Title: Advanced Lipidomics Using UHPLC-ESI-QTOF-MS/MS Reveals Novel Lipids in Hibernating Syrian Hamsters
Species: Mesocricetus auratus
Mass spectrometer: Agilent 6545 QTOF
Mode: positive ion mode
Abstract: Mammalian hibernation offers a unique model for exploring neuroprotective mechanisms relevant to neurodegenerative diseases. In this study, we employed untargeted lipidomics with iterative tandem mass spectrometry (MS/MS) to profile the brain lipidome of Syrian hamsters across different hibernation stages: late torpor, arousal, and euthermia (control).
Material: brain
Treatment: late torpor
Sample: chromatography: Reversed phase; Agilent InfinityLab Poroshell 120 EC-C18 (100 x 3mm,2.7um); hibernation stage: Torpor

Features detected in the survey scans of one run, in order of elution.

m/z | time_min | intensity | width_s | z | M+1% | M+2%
650.366 | 3.12 | 1.0e3 | 21 | - | - | -
487.376 | 3.12 | 7.4e2 | 5 | - | - | -
686.438 | 3.14 | 4.9e3 | 5 | 1 | 42 | -
519.401 | 3.14 | 2.0e3 | 6 | 1 | 43 | -
308.294 | 3.14 | 2.0e3 | 8 | - | - | -
468.308 | 3.14 | 1.8e3 | 4 | 1 | 43 | -
864.553 | 3.14 | 1.6e3 | 60 | - | - | -
440.314 | 3.14 | 1.6e3 | 5 | - | - | -
388.317 | 3.14 | 1.3e3 | 166 | - | - | -
720.479 | 3.14 | 8.6e2 | 11 | - | - | -
656.382 | 3.14 | 7.5e2 | 4 | - | - | -
922.517 | 3.14 | 7.4e2 | 24 | - | - | -
902.501 | 3.15 | 1.3e3 | 5 | 1 | 53 | -
485.384 | 3.15 | 8.5e2 | 15 | - | - | -
722.458 | 3.15 | 8.4e2 | 12 | - | - | -
905.518 | 3.15 | 7.5e2 | 28 | - | - | -
765.418 | 3.17 | 4.1e3 | 5 | 1 | 42 | -
286.274 | 3.17 | 2.1e3 | 4 | - | - | -
677.457 | 3.17 | 1.3e3 | 15 | - | - | -
536.371 | 3.17 | 1.0e3 | 6 | - | - | -
670.392 | 3.17 | 9.6e2 | 4 | - | - | -
706.429 | 3.17 | 9.2e2 | 32 | - | - | -
471.387 | 3.17 | 8.4e2 | 16 | - | - | -
834.512 | 3.17 | 8.1e2 | 22 | - | - | -
666.392 | 3.17 | 8.1e2 | 6 | - | - | -
421.272 | 3.17 | 7.7e2 | 11 | - | - | -
878.538 | 3.19 | 5.3e3 | 33 | 1 | 56 | 33
358.343 | 3.19 | 3.5e3 | 4 | - | - | -
652.382 | 3.19 | 3.3e3 | 6 | 1 | 34 | -
269.258 | 3.19 | 1.9e3 | 5 | - | - | -
359.341 | 3.19 | 1.7e3 | 4 | - | - | -
426.368 | 3.19 | 1.1e3 | 7 | - | - | -
372.341 | 3.19 | 8.9e2 | 9 | - | - | -
926.535 | 3.19 | 7.9e2 | 14 | - | - | -
511.351 | 3.20 | 3.6e3 | 5 | - | - | -
652.416 | 3.20 | 3.3e3 | 6 | 1 | 43 | -
435.284 | 3.20 | 2.4e3 | 5 | - | - | -
396.347 | 3.20 | 2.1e3 | 6 | - | - | -
638.402 | 3.20 | 2.1e3 | 7 | 1 | 34 | -
413.337 | 3.20 | 1.9e3 | 15 | - | - | -
572.451 | 3.20 | 1.6e3 | 142 | - | - | -
678.433 | 3.20 | 1.5e3 | 10 | 1 | 43 | -
932.513 | 3.20 | 1.3e3 | 68 | - | - | -
604.408 | 3.20 | 1.0e3 | 12 | - | - | -
510.318 | 3.20 | 7.7e2 | 4 | - | - | -
890.528 | 3.20 | 7.6e2 | 8 | - | - | -
906.519 | 3.20 | 7.5e2 | 10 | - | - | -
926.520 | 3.20 | 7.5e2 | 16 | - | - | -
486.296 | 3.22 | 1.7e3 | 5 | - | - | -
350.305 | 3.22 | 1.6e3 | 7 | - | - | -
920.514 | 3.22 | 1.5e3 | 34 | 1 | 51 | -
720.442 | 3.22 | 1.3e3 | 19 | - | - | -
654.395 | 3.22 | 1.1e3 | 4 | - | - | -
674.402 | 3.22 | 8.5e2 | 19 | - | - | -
827.523 | 3.22 | 7.8e2 | 9 | - | - | -
384.346 | 3.22 | 7.7e2 | 10 | - | - | -
860.527 | 3.24 | 4.6e3 | 7 | 1 | 46 | -
380.336 | 3.24 | 2.3e3 | 103 | 1 | 31 | -
690.397 | 3.24 | 2.0e3 | 7 | 1 | 35 | -
746.460 | 3.24 | 1.7e3 | 7 | 1 | 38 | -
416.348 | 3.24 | 1.5e3 | 5 | - | - | -
559.393 | 3.24 | 1.2e3 | 20 | - | - | -
898.509 | 3.24 | 1.0e3 | 97 | 1 | 74 | -
464.358 | 3.25 | 6.0e3 | 290 | - | - | -
417.336 | 3.25 | 5.0e3 | 5 | 1 | 30 | -
760.475 | 3.25 | 4.3e3 | 5 | 1 | 50 | -
588.366 | 3.25 | 3.1e3 | 5 | 1 | 33 | -
664.421 | 3.25 | 2.4e3 | 7 | 1 | 51 | -
439.319 | 3.25 | 2.1e3 | 4 | - | - | -
732.452 | 3.25 | 9.7e2 | 9 | - | - | -
682.463 | 3.25 | 9.0e2 | 7 | - | - | -
904.549 | 3.27 | 2.3e3 | 39 | - | - | -
546.353 | 3.27 | 2.3e3 | 6 | - | - | -
559.430 | 3.27 | 1.8e3 | 7 | - | - | -
582.424 | 3.27 | 1.8e3 | 5 | - | - | -
678.397 | 3.27 | 1.7e3 | 25 | - | - | -
578.344 | 3.27 | 1.2e3 | 8 | - | - | -
884.526 | 3.27 | 1.1e3 | 86 | - | - | -
592.396 | 3.27 | 1.1e3 | 4 | - | - | -
615.486 | 3.27 | 9.1e2 | 65 | - | - | -
865.555 | 3.27 | 8.5e2 | 28 | - | - | -
466.327 | 3.27 | 8.4e2 | 8 | - | - | -
601.473 | 3.27 | 7.8e2 | 67 | - | - | -
844.530 | 3.29 | 4.1e3 | 22 | 1 | 48 | -
610.371 | 3.29 | 2.1e3 | 5 | 1 | 39 | -
596.355 | 3.29 | 1.7e3 | 6 | - | - | -
424.339 | 3.29 | 1.4e3 | 10 | - | - | -
702.434 | 3.29 | 1.3e3 | 9 | - | - | -
665.456 | 3.29 | 1.3e3 | 22 | - | - | -
486.391 | 3.29 | 1.2e3 | 21 | - | - | -
648.389 | 3.29 | 1.0e3 | 35 | - | - | -
341.303 | 3.29 | 9.4e2 | 13 | - | - | -
630.374 | 3.29 | 9.4e2 | 9 | - | - | -
910.535 | 3.29 | 8.2e2 | 90 | - | - | -
398.233 | 3.29 | 7.5e2 | 71 | - | - | -
818.518 | 3.29 | 7.4e2 | 9 | - | - | -
666.432 | 3.30 | 1.8e3 | 9 | - | - | -
427.303 | 3.30 | 1.8e3 | 5 | - | - | -
366.311 | 3.30 | 1.7e3 | 7 | - | - | -
545.423 | 3.30 | 1.3e3 | 16 | - | - | -
587.426 | 3.30 | 1.2e3 | 14 | - | - | -
902.533 | 3.30 | 1.2e3 | 49 | - | - | -
866.513 | 3.30 | 8.2e2 | 23 | - | - | -
546.401 | 3.30 | 7.9e2 | 10 | - | - | -
143.125 | 3.30 | 7.7e2 | 45 | - | - | -
678.469 | 3.32 | 2.5e3 | 23 | - | - | -
688.453 | 3.32 | 2.5e3 | 5 | 1 | 48 | -
704.414 | 3.32 | 2.1e3 | 7 | 1 | 34 | -
480.309 | 3.32 | 1.3e3 | 5 | - | - | -
818.484 | 3.32 | 9.8e2 | 20 | - | - | -
582.339 | 3.32 | 9.4e2 | 6 | - | - | -
634.373 | 3.32 | 9.3e2 | 5 | - | - | -
826.485 | 3.32 | 8.0e2 | 10 | - | - | -
422.348 | 3.32 | 7.3e2 | 5 | - | - | -
397.310 | 3.34 | 3.9e3 | 5 | - | - | -
850.579 | 3.34 | 3.8e3 | 28 | 1 | 55 | 22
412.389 | 3.34 | 3.1e3 | 8 | 1 | 35 | -
276.144 | 3.34 | 1.6e3 | 387 | - | - | -
630.424 | 3.34 | 8.8e2 | 9 | - | - | -
471.288 | 3.34 | 8.4e2 | 4 | - | - | -
862.541 | 3.35 | 4.1e3 | 28 | 1 | 50 | -
718.429 | 3.35 | 3.8e3 | 6 | 1 | 37 | -
590.380 | 3.35 | 1.5e3 | 11 | - | - | -
660.387 | 3.35 | 1.0e3 | 16 | - | - | -
433.330 | 3.35 | 9.2e2 | 7 | - | - | -
114.111 | 3.35 | 7.5e2 | 12 | - | - | -
834.584 | 3.37 | 5.5e3 | 17 | 1 | 47 | -
566.381 | 3.37 | 4.1e3 | 5 | 1 | 27 | -
818.589 | 3.37 | 3.2e3 | 7 | 1 | 52 | 22
397.352 | 3.37 | 2.5e3 | 7 | - | - | -
295.274 | 3.37 | 2.2e3 | 5 | - | - | -
504.306 | 3.37 | 2.2e3 | 4 | - | - | -
662.406 | 3.37 | 2.0e3 | 20 | 1 | 40 | -
666.397 | 3.37 | 1.8e3 | 6 | - | - | -
348.287 | 3.37 | 1.8e3 | 6 | - | - | -
339.299 | 3.37 | 1.3e3 | 4 | - | - | -
596.391 | 3.37 | 1.2e3 | 4 | - | - | -
690.435 | 3.37 | 9.8e2 | 12 | - | - | -
517.385 | 3.37 | 9.5e2 | 8 | - | - | -
473.323 | 3.37 | 9.4e2 | 12 | - | - | -
476.358 | 3.37 | 8.7e2 | 7 | - | - | -
474.390 | 3.39 | 4.0e3 | 5 | 1 | 42 | -
626.402 | 3.39 | 2.3e3 | 4 | - | - | -
728.450 | 3.39 | 2.2e3 | 5 | 1 | 42 | -
676.419 | 3.39 | 1.6e3 | 13 | - | - | -
698.471 | 3.39 | 1.4e3 | 5 | - | - | -
888.521 | 3.39 | 1.3e3 | 17 | 1 | 52 | -
572.371 | 3.39 | 1.0e3 | 7 | - | - | -
696.441 | 3.39 | 1.0e3 | 7 | - | - | -
585.411 | 3.39 | 1.0e3 | 8 | - | - | -
481.314 | 3.39 | 8.2e2 | 6 | - | - | -
680.458 | 3.40 | 2.6e3 | 7 | 1 | 34 | -
454.390 | 3.40 | 2.5e3 | 6 | 1 | 44 | -
712.487 | 3.40 | 1.9e3 | 6 | 1 | 54 | -
704.448 | 3.40 | 1.1e3 | 26 | - | - | -
427.388 | 3.40 | 1.1e3 | 72 | - | - | -
374.328 | 3.40 | 9.2e2 | 16 | - | - | -
592.396 | 3.40 | 9.0e2 | 8 | - | - | -
645.395 | 3.40 | 7.4e2 | 13 | - | - | -
602.381 | 3.42 | 1.7e3 | 5 | - | - | -
592.360 | 3.42 | 1.5e3 | 5 | - | - | -
646.409 | 3.42 | 1.4e3 | 7 | - | - | -
820.498 | 3.42 | 1.2e3 | 32 | 1 | 46 | -
370.296 | 3.42 | 1.2e3 | 5 | - | - | -
692.451 | 3.42 | 1.0e3 | 16 | - | - | -
300.290 | 3.42 | 7.6e2 | 7 | - | - | -
392.328 | 3.44 | 2.2e3 | 9 | 1 | 42 | -
744.476 | 3.44 | 1.9e3 | 6 | 1 | 50 | -
620.354 | 3.44 | 1.8e3 | 8 | - | - | -
624.351 | 3.44 | 1.7e3 | 5 | - | - | -
554.344 | 3.44 | 1.6e3 | 4 | - | - | -
328.319 | 3.44 | 1.3e3 | 7 | - | - | -
588.329 | 3.44 | 1.2e3 | 5 | - | - | -
694.439 | 3.44 | 1.2e3 | 5 | - | - | -
350.326 | 3.44 | 1.2e3 | 125 | - | - | -
435.377 | 3.44 | 1.1e3 | 108 | - | - | -
281.247 | 3.44 | 7.7e2 | 4 | - | - | -
896.501 | 3.44 | 7.7e2 | 63 | - | - | -
485.441 | 3.44 | 7.4e2 | 12 | - | - | -
604.361 | 3.45 | 5.9e3 | 5 | 1 | 28 | -
742.465 | 3.45 | 4.6e3 | 5 | 1 | 51 | -
636.387 | 3.45 | 2.7e3 | 6 | 1 | 42 | -
716.413 | 3.45 | 2.5e3 | 6 | 1 | 45 | -
628.356 | 3.45 | 2.1e3 | 5 | - | - | -
654.396 | 3.45 | 1.9e3 | 5 | - | - | -
511.397 | 3.45 | 1.9e3 | 302 | - | - | -
286.274 | 3.45 | 1.7e3 | 5 | - | - | -
584.354 | 3.45 | 1.5e3 | 5 | - | - | -
493.400 | 3.45 | 1.2e3 | 7 | - | - | -
836.499 | 3.45 | 1.2e3 | 19 | - | - | -
350.305 | 3.45 | 1.1e3 | 4 | - | - | -
868.496 | 3.45 | 1.0e3 | 21 | 1 | 49 | -
330.299 | 3.45 | 9.5e2 | 5 | - | - | -
764.540 | 3.45 | 9.4e2 | 8 | - | - | -
377.267 | 3.45 | 9.2e2 | 5 | - | - | -
788.505 | 3.45 | 8.3e2 | 13 | - | - | -
776.544 | 3.45 | 8.3e2 | 10 | - | - | -
602.342 | 3.47 | 4.0e3 | 6 | 1 | 28 | -
816.573 | 3.47 | 3.3e3 | 10 | 1 | 47 | -
686.402 | 3.47 | 2.1e3 | 5 | - | - | -
650.403 | 3.47 | 2.1e3 | 9 | 1 | 40 | -
638.367 | 3.47 | 1.9e3 | 6 | - | - | -
634.407 | 3.47 | 1.6e3 | 8 | - | - | -
463.316 | 3.47 | 9.8e2 | 132 | - | - | -
414.322 | 3.47 | 9.1e2 | 14 | - | - | -
760.577 | 3.47 | 7.8e2 | 38 | - | - | -
495.329 | 3.49 | 5.0e3 | 5 | - | - | -
490.374 | 3.49 | 4.8e3 | 5 | - | - | -
531.401 | 3.49 | 4.5e3 | 5 | 1 | 38 | -
648.423 | 3.49 | 3.6e3 | 6 | 1 | 36 | -
455.338 | 3.49 | 3.6e3 | 7 | 1 | 34 | -
552.303 | 3.49 | 3.5e3 | 5 | - | - | -
327.301 | 3.49 | 2.6e3 | 9 | - | - | -
823.551 | 3.49 | 1.4e3 | 34 | - | - | -
638.404 | 3.49 | 1.3e3 | 14 | - | - | -
625.440 | 3.49 | 1.3e3 | 6 | - | - | -
656.351 | 3.49 | 8.7e2 | 5 | - | - | -
567.397 | 3.49 | 8.7e2 | 4 | - | - | -
908.522 | 3.49 | 8.3e2 | 30 | - | - | -
438.379 | 3.50 | 5.1e3 | 295 | - | - | -
842.517 | 3.50 | 3.6e3 | 8 | 1 | 47 | -
397.343 | 3.50 | 2.0e3 | 6 | - | - | -
339.290 | 3.50 | 1.5e3 | 10 | - | - | -
688.420 | 3.50 | 1.1e3 | 9 | - | - | -
706.467 | 3.50 | 1.1e3 | 11 | - | - | -
826.486 | 3.50 | 7.9e2 | 8 | - | - | -
383.328 | 3.52 | 3.8e3 | 7 | 1 | 27 | -
702.436 | 3.52 | 1.7e3 | 11 | 1 | 42 | -
102.092 | 3.52 | 1.1e3 | 12 | - | - | -
646.417 | 3.52 | 1.0e3 | 4 | - | - | -
804.501 | 3.52 | 1.0e3 | 21 | - | - | -
398.232 | 3.52 | 9.1e2 | 108 | - | - | -
664.419 | 3.52 | 8.9e2 | 18 | - | - | -
826.512 | 3.52 | 8.7e2 | 12 | - | - | -
333.298 | 3.52 | 8.6e2 | 12 | - | - | -
832.567 | 3.54 | 4.0e3 | 26 | 1 | 53 | -
700.418 | 3.54 | 2.6e3 | 5 | 1 | 45 | -
385.351 | 3.54 | 2.0e3 | 8 | - | - | -
628.396 | 3.54 | 1.8e3 | 5 | - | - | -
702.467 | 3.54 | 1.7e3 | 11 | - | - | -
325.285 | 3.54 | 1.2e3 | 4 | - | - | -
802.486 | 3.54 | 1.0e3 | 43 | - | - | -
280.263 | 3.54 | 1.0e3 | 11 | - | - | -
519.399 | 3.54 | 9.2e2 | 7 | - | - | -
557.416 | 3.54 | 8.8e2 | 47 | - | - | -
348.311 | 3.55 | 5.8e3 | 4 | 1 | 24 | -
691.529 | 3.55 | 4.5e3 | 4 | 1 | 35 | -
790.556 | 3.55 | 2.5e3 | 12 | - | - | -
369.240 | 3.55 | 2.4e3 | 7 | - | - | -
608.291 | 3.55 | 2.3e3 | 5 | - | - | -
726.603 | 3.55 | 2.2e3 | 5 | - | - | -
540.378 | 3.55 | 2.2e3 | 4 | - | - | -
435.266 | 3.55 | 2.2e3 | 54 | 1 | 31 | -
464.314 | 3.55 | 2.2e3 | 7 | - | - | -
411.311 | 3.55 | 2.0e3 | 8 | - | - | -
429.252 | 3.55 | 1.9e3 | 4 | - | - | -
749.477 | 3.55 | 1.8e3 | 4 | 1 | 63 | -
239.237 | 3.55 | 1.8e3 | 4 | - | - | -
683.542 | 3.55 | 1.7e3 | 5 | - | - | -
714.235 | 3.55 | 1.4e3 | 4 | - | - | -
820.530 | 3.55 | 1.3e3 | 34 | 1 | 45 | -
446.348 | 3.55 | 1.2e3 | 6 | - | - | -
852.531 | 3.55 | 1.2e3 | 25 | - | - | -
905.554 | 3.55 | 1.0e3 | 55 | - | - | -
858.510 | 3.55 | 8.3e2 | 65 | - | - | -
908.582 | 3.55 | 7.3e2 | 8 | - | - | -
886.539 | 3.57 | 1.6e3 | 99 | 1 | 57 | -
377.329 | 3.57 | 1.4e3 | 99 | - | - | -
608.438 | 3.57 | 1.4e3 | 5 | 1 | 47 | -
572.369 | 3.57 | 1.4e3 | 5 | - | - | -
541.389 | 3.57 | 1.3e3 | 6 | - | - | -
658.407 | 3.57 | 1.2e3 | 5 | - | - | -
437.303 | 3.57 | 1.1e3 | 4 | - | - | -
522.355 | 3.57 | 8.8e2 | 4 | - | - | -
892.588 | 3.57 | 8.4e2 | 12 | - | - | -
920.510 | 3.57 | 7.9e2 | 18 | - | - | -
636.423 | 3.58 | 4.1e3 | 5 | 1 | 38 | -
628.499 | 3.58 | 1.5e3 | 147 | 1 | 53 | -
874.537 | 3.58 | 9.1e2 | 14 | - | - | -
327.381 | 3.58 | 8.9e2 | 226 | - | - | -
487.371 | 3.58 | 8.8e2 | 4 | - | - | -
662.438 | 3.58 | 8.7e2 | 17 | - | - | -
757.556 | 3.58 | 7.6e2 | 8 | - | - | -
653.424 | 3.58 | 7.5e2 | 4 | - | - | -
644.393 | 3.60 | 1.9e3 | 10 | 1 | 53 | -
309.227 | 3.60 | 8.4e2 | 70 | - | - | -
650.438 | 3.62 | 5.3e3 | 12 | 1 | 39 | -
822.547 | 3.62 | 3.0e3 | 33 | - | - | -
283.274 | 3.62 | 1.7e3 | 5 | - | - | -
373.353 | 3.62 | 1.6e3 | 4 | - | - | -
862.507 | 3.62 | 1.0e3 | 8 | - | - | -
831.519 | 3.62 | 9.6e2 | 13 | - | - | -
836.522 | 3.62 | 8.4e2 | 9 | - | - | -
688.453 | 3.63 | 2.6e3 | 5 | 1 | 38 | -
854.544 | 3.63 | 1.7e3 | 20 | - | - | -
732.489 | 3.63 | 1.5e3 | 7 | - | - | -
536.334 | 3.63 | 1.1e3 | 4 | - | - | -
665.458 | 3.63 | 8.3e2 | 14 | - | - | -
696.430 | 3.63 | 7.8e2 | 12 | - | - | -
221.117 | 3.63 | 7.5e2 | 16 | - | - | -
530.321 | 3.65 | 2.6e3 | 6 | - | - | -
870.511 | 3.65 | 1.5e3 | 30 | - | - | -
610.372 | 3.65 | 1.3e3 | 8 | - | - | -
552.304 | 3.65 | 1.1e3 | 6 | - | - | -
847.515 | 3.65 | 1.0e3 | 19 | - | - | -
462.290 | 3.65 | 7.6e2 | 27 | - | - | -
594.376 | 3.67 | 5.2e3 | 5 | 1 | 33 | -
433.365 | 3.67 | 2.5e3 | 5 | - | - | -
439.382 | 3.67 | 1.7e3 | 241 | - | - | -
792.536 | 3.67 | 1.6e3 | 27 | 1 | 62 | -
624.386 | 3.67 | 1.2e3 | 6 | - | - | -
471.288 | 3.67 | 9.7e2 | 4 | - | - | -
601.441 | 3.67 | 8.9e2 | 11 | - | - | -
130.086 | 3.67 | 7.9e2 | 53 | - | - | -
924.575 | 3.67 | 7.7e2 | 18 | - | - | -
728.450 | 3.67 | 7.7e2 | 4 | - | - | -
810.532 | 3.67 | 7.5e2 | 4 | - | - | -
936.545 | 3.67 | 7.4e2 | 21 | - | - | -
523.410 | 3.68 | 4.1e3 | 5 | 1 | 28 | -
455.313 | 3.68 | 4.0e3 | 6 | 1 | 29 | -
664.455 | 3.68 | 2.4e3 | 13 | - | - | -
433.331 | 3.68 | 1.5e3 | 11 | - | - | -
387.325 | 3.68 | 1.4e3 | 5 | - | - | -
513.390 | 3.68 | 1.0e3 | 13 | - | - | -
922.564 | 3.68 | 8.4e2 | 53 | - | - | -
608.391 | 3.70 | 5.2e3 | 9 | - | - | -
379.282 | 3.70 | 2.8e3 | 6 | - | - | -
391.349 | 3.70 | 1.5e3 | 130 | - | - | -
607.430 | 3.70 | 1.3e3 | 7 | - | - | -
930.568 | 3.70 | 1.1e3 | 67 | - | - | -
726.468 | 3.70 | 9.9e2 | 4 | - | - | -
485.395 | 3.70 | 9.4e2 | 40 | - | - | -
363.310 | 3.70 | 9.4e2 | 146 | - | - | -
374.326 | 3.70 | 9.3e2 | 4 | - | - | -
472.363 | 3.70 | 8.3e2 | 7 | - | - | -
583.431 | 3.70 | 7.7e2 | 7 | - | - | -
816.530 | 3.70 | 7.7e2 | 7 | - | - | -
849.529 | 3.70 | 7.7e2 | 18 | - | - | -
590.390 | 3.72 | 3.6e3 | 5 | 1 | 43 | -
550.350 | 3.72 | 3.3e3 | 5 | - | - | -
532.340 | 3.72 | 2.2e3 | 6 | 1 | 50 | -
534.354 | 3.72 | 2.1e3 | 6 | - | - | -
339.296 | 3.72 | 1.3e3 | 9 | - | - | -
805.538 | 3.72 | 9.8e2 | 19 | - | - | -
676.455 | 3.72 | 9.1e2 | 10 | - | - | -
409.371 | 3.72 | 9.1e2 | 92 | - | - | -
622.369 | 3.72 | 8.1e2 | 10 | - | - | -
894.544 | 3.72 | 8.1e2 | 7 | - | - | -
226.180 | 3.72 | 7.6e2 | 4 | - | - | -
228.196 | 3.73 | 4.8e3 | 5 | - | - | -
646.408 | 3.73 | 2.4e3 | 6 | - | - | -
654.374 | 3.73 | 2.1e3 | 5 | - | - | -
812.507 | 3.73 | 2.0e3 | 60 | - | - | -
408.309 | 3.73 | 2.0e3 | 5 | - | - | -
882.516 | 3.73 | 1.5e3 | 37 | - | - | -
588.366 | 3.73 | 1.2e3 | 4 | - | - | -
602.381 | 3.73 | 1.2e3 | 7 | - | - | -
312.362 | 3.73 | 1.0e3 | 152 | - | - | -
848.558 | 3.75 | 3.2e3 | 56 | 1 | 40 | -
527.435 | 3.75 | 1.7e3 | 167 | - | - | -
790.522 | 3.75 | 1.2e3 | 5 | - | - | -
630.415 | 3.75 | 1.0e3 | 15 | - | - | -
716.547 | 3.75 | 9.4e2 | 116 | - | - | -
449.394 | 3.75 | 7.9e2 | 50 | - | - | -
853.527 | 3.75 | 7.4e2 | 14 | - | - | -
452.394 | 3.77 | 4.2e3 | 134 | - | - | -
564.365 | 3.77 | 3.8e3 | 6 | 1 | 36 | -
388.394 | 3.77 | 3.3e3 | 94 | - | - | -
678.470 | 3.77 | 2.2e3 | 17 | 1 | 50 | -
872.527 | 3.77 | 1.9e3 | 15 | - | - | -
417.379 | 3.77 | 1.3e3 | 4 | - | - | -
746.505 | 3.77 | 1.2e3 | 4 | - | - | -
415.361 | 3.77 | 8.6e2 | 4 | - | - | -
826.486 | 3.77 | 8.0e2 | 21 | - | - | -
515.407 | 3.77 | 7.9e2 | 16 | - | - | -
327.301 | 3.78 | 2.7e3 | 5 | - | - | -
788.540 | 3.78 | 2.4e3 | 8 | - | - | -
381.310 | 3.78 | 2.1e3 | 5 | - | - | -
604.408 | 3.78 | 1.7e3 | 7 | - | - | -
546.355 | 3.78 | 1.7e3 | 7 | - | - | -
710.438 | 3.78 | 1.1e3 | 4 | - | - | -
684.421 | 3.78 | 1.1e3 | 6 | - | - | -
904.546 | 3.78 | 1.1e3 | 28 | - | - | -
889.524 | 3.78 | 9.9e2 | 27 | - | - | -
496.420 | 3.80 | 3.7e3 | 130 | - | - | -
408.368 | 3.80 | 3.0e3 | 110 | - | - | -
804.534 | 3.80 | 1.8e3 | 20 | - | - | -
788.507 | 3.80 | 1.4e3 | 14 | - | - | -
242.284 | 3.80 | 9.3e2 | 105 | - | - | -
880.526 | 3.80 | 9.2e2 | 19 | - | - | -
878.609 | 3.80 | 9.1e2 | 28 | - | - | -
887.508 | 3.80 | 7.5e2 | 34 | - | - | -
794.529 | 3.82 | 1.2e3 | 7 | 1 | 65 | -
862.613 | 3.82 | 9.8e2 | 65 | - | - | -
470.387 | 3.82 | 9.5e2 | 5 | - | - | -
555.401 | 3.82 | 8.7e2 | 5 | - | - | -
341.398 | 3.82 | 8.3e2 | 9 | - | - | -
135.044 | 3.82 | 8.2e2 | 51 | - | - | -
440.383 | 3.82 | 7.6e2 | 7 | - | - | -
804.503 | 3.83 | 1.8e3 | 21 | - | - | -
